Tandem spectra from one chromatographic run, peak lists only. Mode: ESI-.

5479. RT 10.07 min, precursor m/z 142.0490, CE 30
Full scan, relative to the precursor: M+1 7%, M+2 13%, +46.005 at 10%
71.012 = 4%, 78.917 = 4%, 99.043 = 8%, 116.024 = 6%, 123.156 = 5%, 142.049 = 100%

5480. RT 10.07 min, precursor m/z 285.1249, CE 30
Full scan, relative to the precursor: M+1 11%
78.957 = 100%, 285.126 = 18%

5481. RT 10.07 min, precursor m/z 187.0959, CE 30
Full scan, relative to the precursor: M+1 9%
59.012 = 8%, 61.987 = 7%, 99.924 = 10%, 107.048 = 14%, 115.919 = 5%, 125.095 = 100%,
126.099 = 7%, 141.866 = 22%, 159.877 = 12%, 160.050 = 6%, 187.096 = 78%

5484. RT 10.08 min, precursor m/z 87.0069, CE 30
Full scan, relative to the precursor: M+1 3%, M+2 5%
59.012 = 7%, 87.007 = 100%

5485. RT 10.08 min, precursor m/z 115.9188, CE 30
72.043 = 3%, 73.028 = 42%, 74.023 = 4%, 88.038 = 2%, 89.013 = 2%, 90.008 = 3%,
99.007 = 4%, 99.924 = 56%, 115.919 = 100%

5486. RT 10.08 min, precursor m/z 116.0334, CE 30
65.013 = 5%, 72.044 = 4%, 73.028 = 100%, 74.023 = 6%, 88.039 = 5%, 89.012 = 6%,
90.008 = 5%, 99.007 = 9%, 99.924 = 97%, 116.033 = 11%

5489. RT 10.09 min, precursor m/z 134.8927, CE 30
65.013 = 2%, 65.997 = 2%, 92.023 = 24%, 93.033 = 1%, 99.924 = 2%, 106.040 = 1%,
134.893 = 100%

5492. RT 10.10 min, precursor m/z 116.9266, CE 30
72.007 = 1%, 73.028 = 15%, 74.023 = 1%, 90.008 = 1%, 99.007 = 2%, 99.924 = 15%,
100.924 = 2%, 116.927 = 100%

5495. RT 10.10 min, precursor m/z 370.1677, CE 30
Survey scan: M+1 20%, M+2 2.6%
93.033 = 22%, 156.995 = 52%, 251.110 = 25%, 277.016 = 8%, 283.136 = 100%, 284.139 = 14%

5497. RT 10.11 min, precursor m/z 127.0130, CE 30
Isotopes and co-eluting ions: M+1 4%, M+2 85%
82.028 = 29%, 84.044 = 13%, 85.028 = 7%, 85.039 = 25%, 86.023 = 7%, 88.066 = 6%,
89.122 = 6%, 97.867 = 5%, 100.039 = 7%, 127.013 = 100%

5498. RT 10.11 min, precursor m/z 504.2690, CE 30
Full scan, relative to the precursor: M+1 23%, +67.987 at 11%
78.957 = 19%, 140.010 = 16%, 196.036 = 29%, 239.237 = 13%, 279.232 = 5%, 307.263 = 12%,
375.229 = 4%, 436.281 = 100%, 437.285 = 19%

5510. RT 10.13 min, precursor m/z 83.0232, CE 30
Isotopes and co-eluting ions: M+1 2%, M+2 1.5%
66.957 = 3%, 83.023 = 100%

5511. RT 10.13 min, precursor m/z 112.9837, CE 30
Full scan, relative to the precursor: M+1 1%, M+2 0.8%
68.994 = 100%, 69.033 = 8%, 72.007 = 6%, 85.028 = 8%

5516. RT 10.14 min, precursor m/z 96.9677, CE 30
78.957 = 100%, 96.968 = 20%

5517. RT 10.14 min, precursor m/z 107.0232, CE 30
64.005 = 13%, 65.013 = 100%, 65.997 = 25%, 66.016 = 5%, 79.028 = 5%, 90.008 = 5%,
107.024 = 20%

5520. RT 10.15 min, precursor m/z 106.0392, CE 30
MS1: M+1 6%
64.005 = 2%, 64.017 = 13%, 65.013 = 23%, 65.997 = 2%, 106.039 = 100%

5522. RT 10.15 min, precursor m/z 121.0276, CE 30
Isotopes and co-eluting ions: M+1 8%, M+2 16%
66.033 = 1%, 67.028 = 1%, 79.028 = 2%, 93.033 = 1%, 94.028 = 19%, 95.023 = 1%,
121.028 = 100%

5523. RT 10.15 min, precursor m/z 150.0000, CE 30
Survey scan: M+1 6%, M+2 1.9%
59.012 = 1%, 65.012 = 1%, 67.028 = 3%, 68.031 = 2%, 71.012 = 1%, 82.952 = 1%,
83.023 = 1%, 91.028 = 2%, 107.048 = 2%, 108.019 = 4%, 108.043 = 1%, 108.055 = 3%,
109.039 = 5%, 123.018 = 3%, 123.054 = 1%, 133.014 = 1%, 136.015 = 3%, 150.000 = 100%

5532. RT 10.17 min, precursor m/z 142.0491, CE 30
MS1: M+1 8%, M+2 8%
85.028 = 4%, 99.043 = 8%, 103.956 = 4%, 114.054 = 5%, 115.029 = 5%, 116.023 = 4%,
142.049 = 100%

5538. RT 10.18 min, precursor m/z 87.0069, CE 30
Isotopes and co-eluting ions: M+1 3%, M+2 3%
59.012 = 4%, 69.634 = 4%, 87.007 = 100%

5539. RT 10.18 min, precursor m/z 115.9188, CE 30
73.028 = 49%, 74.023 = 3%, 89.013 = 4%, 90.008 = 3%, 99.007 = 4%, 99.924 = 57%,
115.919 = 100%

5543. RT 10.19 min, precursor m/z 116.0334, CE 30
73.028 = 78%, 74.023 = 6%, 89.013 = 5%, 99.007 = 6%, 99.924 = 100%, 116.033 = 11%

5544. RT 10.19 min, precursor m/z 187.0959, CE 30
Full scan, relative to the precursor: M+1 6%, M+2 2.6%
59.012 = 10%, 79.955 = 5%, 97.064 = 4%, 99.924 = 13%, 107.048 = 15%, 115.919 = 7%,
116.927 = 5%, 125.095 = 100%, 126.098 = 5%, 141.866 = 18%, 159.877 = 10%, 160.050 = 6%,
169.085 = 4%, 187.096 = 85%

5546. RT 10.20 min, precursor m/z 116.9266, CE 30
59.012 = 1%, 72.007 = 1%, 73.028 = 15%, 74.023 = 1%, 74.031 = 1%, 90.008 = 1%,
99.007 = 1%, 99.924 = 15%, 100.924 = 2%, 116.927 = 100%

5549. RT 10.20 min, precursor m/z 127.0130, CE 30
82.028 = 57%, 84.044 = 13%, 85.039 = 11%, 87.934 = 8%, 119.126 = 7%, 127.013 = 100%

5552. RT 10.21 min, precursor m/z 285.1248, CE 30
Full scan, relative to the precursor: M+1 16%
78.957 = 100%, 285.126 = 16%

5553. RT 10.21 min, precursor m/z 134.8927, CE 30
65.013 = 1%, 65.997 = 1%, 92.024 = 21%, 93.027 = 1%, 93.033 = 2%, 99.924 = 2%,
106.039 = 1%, 108.037 = 1%, 134.893 = 100%

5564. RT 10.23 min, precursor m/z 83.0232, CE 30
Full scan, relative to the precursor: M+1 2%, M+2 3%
56.000 = 1%, 66.957 = 4%, 68.000 = 1%, 83.023 = 100%

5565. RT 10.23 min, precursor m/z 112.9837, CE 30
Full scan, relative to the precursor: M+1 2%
68.994 = 100%, 69.033 = 6%, 85.028 = 9%, 112.984 = 5%

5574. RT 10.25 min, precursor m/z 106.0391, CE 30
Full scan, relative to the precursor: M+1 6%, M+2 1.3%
64.017 = 11%, 65.013 = 22%, 65.997 = 2%, 106.039 = 100%

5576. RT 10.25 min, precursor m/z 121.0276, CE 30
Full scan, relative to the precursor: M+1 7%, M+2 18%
61.987 = 1%, 66.033 = 1%, 67.028 = 2%, 68.057 = 3%, 79.028 = 1%, 94.028 = 18%,
95.023 = 1%, 108.020 = 2%, 121.028 = 100%

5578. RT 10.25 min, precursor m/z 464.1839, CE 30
78.957 = 71%, 113.059 = 7%, 130.086 = 33%, 140.010 = 53%, 152.994 = 6%, 156.065 = 100%,
157.068 = 6%, 196.036 = 77%, 224.176 = 8%, 228.134 = 5%, 229.133 = 15%, 255.113 = 23%,
267.268 = 51%, 268.166 = 39%, 386.207 = 83%, 387.209 = 15%, 403.259 = 9%, 420.194 = 11%

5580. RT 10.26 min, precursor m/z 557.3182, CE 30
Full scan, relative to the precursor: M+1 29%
61.987 = 100%, 303.232 = 6%

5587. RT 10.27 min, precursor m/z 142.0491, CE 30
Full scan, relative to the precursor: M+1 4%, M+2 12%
99.043 = 19%, 114.054 = 4%, 115.028 = 5%, 116.023 = 6%, 142.049 = 100%

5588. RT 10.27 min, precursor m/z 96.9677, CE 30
78.957 = 100%, 96.968 = 17%

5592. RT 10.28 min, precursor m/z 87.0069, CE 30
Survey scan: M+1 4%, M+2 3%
59.012 = 4%, 64.560 = 2%, 69.639 = 5%, 82.380 = 2%, 83.196 = 2%, 87.007 = 100%

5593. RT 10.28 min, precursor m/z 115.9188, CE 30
73.028 = 32%, 74.023 = 2%, 89.013 = 3%, 99.007 = 4%, 99.924 = 55%, 100.924 = 2%,
115.919 = 100%

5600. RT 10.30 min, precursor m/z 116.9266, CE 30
59.012 = 1%, 73.028 = 12%, 74.023 = 1%, 90.008 = 1%, 99.007 = 1%, 99.924 = 15%,
100.924 = 2%, 116.927 = 100%

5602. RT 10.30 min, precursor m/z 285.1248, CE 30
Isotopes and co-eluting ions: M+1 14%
78.957 = 100%, 285.125 = 18%

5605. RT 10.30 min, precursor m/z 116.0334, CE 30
73.028 = 62%, 74.023 = 4%, 89.012 = 5%, 99.007 = 7%, 99.924 = 100%, 116.032 = 7%

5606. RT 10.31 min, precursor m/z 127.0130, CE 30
72.899 = 6%, 82.028 = 43%, 83.048 = 6%, 84.044 = 14%, 85.039 = 27%, 127.013 = 100%

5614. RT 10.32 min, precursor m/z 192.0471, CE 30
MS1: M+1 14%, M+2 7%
71.990 = 5%, 74.005 = 100%, 192.047 = 4%

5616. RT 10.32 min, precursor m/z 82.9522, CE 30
66.957 = 4%, 68.000 = 1%, 82.952 = 100%

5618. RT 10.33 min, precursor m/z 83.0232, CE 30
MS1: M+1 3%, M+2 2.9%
56.000 = 1%, 66.957 = 4%, 68.000 = 1%, 83.023 = 100%

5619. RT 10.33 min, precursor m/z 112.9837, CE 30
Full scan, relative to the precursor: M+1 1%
68.994 = 100%, 69.033 = 8%, 85.028 = 8%

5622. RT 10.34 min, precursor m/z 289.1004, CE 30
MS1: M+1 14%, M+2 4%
74.005 = 100%, 171.058 = 74%, 192.047 = 60%, 193.050 = 5%, 289.100 = 8%

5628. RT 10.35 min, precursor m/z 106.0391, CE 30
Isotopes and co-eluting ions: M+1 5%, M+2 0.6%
64.005 = 2%, 64.017 = 12%, 65.013 = 21%, 65.997 = 2%, 106.039 = 100%

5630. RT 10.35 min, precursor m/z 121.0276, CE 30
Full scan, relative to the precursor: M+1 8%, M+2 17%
67.028 = 1%, 67.941 = 1%, 67.945 = 2%, 79.028 = 1%, 94.028 = 16%, 95.023 = 1%,
108.020 = 1%, 121.028 = 100%

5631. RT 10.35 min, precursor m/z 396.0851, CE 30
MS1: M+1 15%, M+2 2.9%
61.987 = 100%, 192.047 = 5%

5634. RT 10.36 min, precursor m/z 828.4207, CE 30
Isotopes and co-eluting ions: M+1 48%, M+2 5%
74.005 = 52%, 171.058 = 6%, 192.047 = 100%, 193.050 = 5%, 279.231 = 4%, 289.100 = 6%

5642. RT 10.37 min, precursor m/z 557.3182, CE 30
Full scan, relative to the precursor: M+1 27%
61.987 = 100%, 303.232 = 5%

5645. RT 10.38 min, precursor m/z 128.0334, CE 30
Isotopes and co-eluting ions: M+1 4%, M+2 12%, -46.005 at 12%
82.028 = 3%, 85.028 = 8%, 101.022 = 4%, 128.033 = 100%

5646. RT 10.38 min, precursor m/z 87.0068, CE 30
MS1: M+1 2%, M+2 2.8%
52.902 = 2%, 59.012 = 2%, 87.007 = 100%

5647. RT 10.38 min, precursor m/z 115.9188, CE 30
73.028 = 35%, 74.023 = 3%, 89.013 = 3%, 90.008 = 2%, 99.007 = 4%, 99.924 = 55%,
115.919 = 100%

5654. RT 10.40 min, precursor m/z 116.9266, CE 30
73.028 = 12%, 74.023 = 1%, 99.007 = 1%, 99.924 = 14%, 100.924 = 2%, 116.927 = 100%

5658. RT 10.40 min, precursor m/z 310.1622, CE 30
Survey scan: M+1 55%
181.158 = 6%, 225.148 = 12%, 242.175 = 76%, 243.178 = 8%, 264.157 = 100%, 265.160 = 11%

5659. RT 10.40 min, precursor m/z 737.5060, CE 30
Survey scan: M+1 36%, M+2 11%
181.158 = 4%, 225.148 = 11%, 242.175 = 100%, 243.178 = 6%, 255.232 = 7%, 480.308 = 5%

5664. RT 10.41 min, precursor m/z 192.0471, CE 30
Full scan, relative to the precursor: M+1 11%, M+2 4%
71.990 = 5%, 74.005 = 100%, 192.047 = 4%

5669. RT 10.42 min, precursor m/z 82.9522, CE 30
66.957 = 4%, 67.618 = 1%, 67.623 = 2%, 82.952 = 100%

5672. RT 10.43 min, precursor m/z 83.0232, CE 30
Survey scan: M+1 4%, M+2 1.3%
56.000 = 1%, 66.957 = 3%, 83.023 = 100%

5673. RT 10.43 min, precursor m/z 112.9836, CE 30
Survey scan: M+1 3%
68.994 = 100%, 69.033 = 8%, 72.007 = 5%, 85.027 = 9%

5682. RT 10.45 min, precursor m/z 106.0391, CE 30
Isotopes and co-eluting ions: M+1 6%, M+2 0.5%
64.005 = 2%, 64.018 = 10%, 65.013 = 19%, 65.997 = 2%, 106.039 = 100%

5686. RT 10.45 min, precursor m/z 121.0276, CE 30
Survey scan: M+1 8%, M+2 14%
66.033 = 1%, 67.028 = 1%, 79.028 = 1%, 94.028 = 16%, 108.020 = 1%, 121.028 = 100%

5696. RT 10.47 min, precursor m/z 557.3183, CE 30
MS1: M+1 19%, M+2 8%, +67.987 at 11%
61.987 = 100%, 303.231 = 5%

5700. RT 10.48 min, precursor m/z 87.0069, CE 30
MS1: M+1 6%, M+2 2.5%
55.981 = 2%, 59.012 = 4%, 65.975 = 2%, 72.991 = 2%, 87.007 = 100%

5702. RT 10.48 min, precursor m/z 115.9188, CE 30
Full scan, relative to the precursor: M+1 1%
73.028 = 38%, 74.023 = 4%, 99.007 = 3%, 99.924 = 57%, 115.919 = 100%

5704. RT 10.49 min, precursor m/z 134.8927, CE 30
65.013 = 2%, 92.024 = 20%, 99.924 = 1%, 106.039 = 1%, 134.893 = 100%

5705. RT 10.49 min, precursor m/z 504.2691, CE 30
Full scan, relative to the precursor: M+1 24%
78.957 = 18%, 140.010 = 17%, 196.036 = 30%, 239.237 = 12%, 279.232 = 8%, 307.263 = 31%,
308.266 = 4%, 436.281 = 100%, 437.285 = 16%

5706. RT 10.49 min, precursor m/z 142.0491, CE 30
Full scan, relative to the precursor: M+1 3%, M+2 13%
65.013 = 3%, 65.044 = 3%, 78.917 = 4%, 99.043 = 7%, 114.054 = 4%, 115.028 = 4%,
116.023 = 4%, 142.049 = 100%

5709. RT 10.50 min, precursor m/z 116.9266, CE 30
73.028 = 9%, 74.023 = 1%, 90.008 = 1%, 99.007 = 1%, 99.924 = 16%, 100.924 = 2%,
116.927 = 100%

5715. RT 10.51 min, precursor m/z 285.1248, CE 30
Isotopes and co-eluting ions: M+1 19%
78.957 = 100%, 285.125 = 19%

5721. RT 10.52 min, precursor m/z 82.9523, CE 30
66.957 = 5%, 82.952 = 100%

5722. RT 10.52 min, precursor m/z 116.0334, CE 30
73.028 = 62%, 74.023 = 5%, 99.007 = 8%, 99.924 = 100%, 100.924 = 4%, 116.033 = 8%

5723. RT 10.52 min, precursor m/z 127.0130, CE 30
50.071 = 9%, 70.923 = 9%, 71.889 = 9%, 82.028 = 23%, 84.044 = 17%, 85.039 = 17%,
127.013 = 100%

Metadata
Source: Homo sapiens
Preparation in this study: Cell extracts dried and redissolved in 50% acetonitrile; UPLC HSS T3 column, water/acetonitrile with 0.1% formic acid gradient; Q-Exactive Plus, positive and negative ESI separately, m/z 70-1050.
This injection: method: negative mode, HSS T3 reversed phase; time: 72 h pyruvate deprivation; material: colorectal cancer cells; treatment: nicotinamide 10 mM for 6 h, then pyruvate deprivation; genotype: wild type (negative control shRNA); strain: RKO
Study: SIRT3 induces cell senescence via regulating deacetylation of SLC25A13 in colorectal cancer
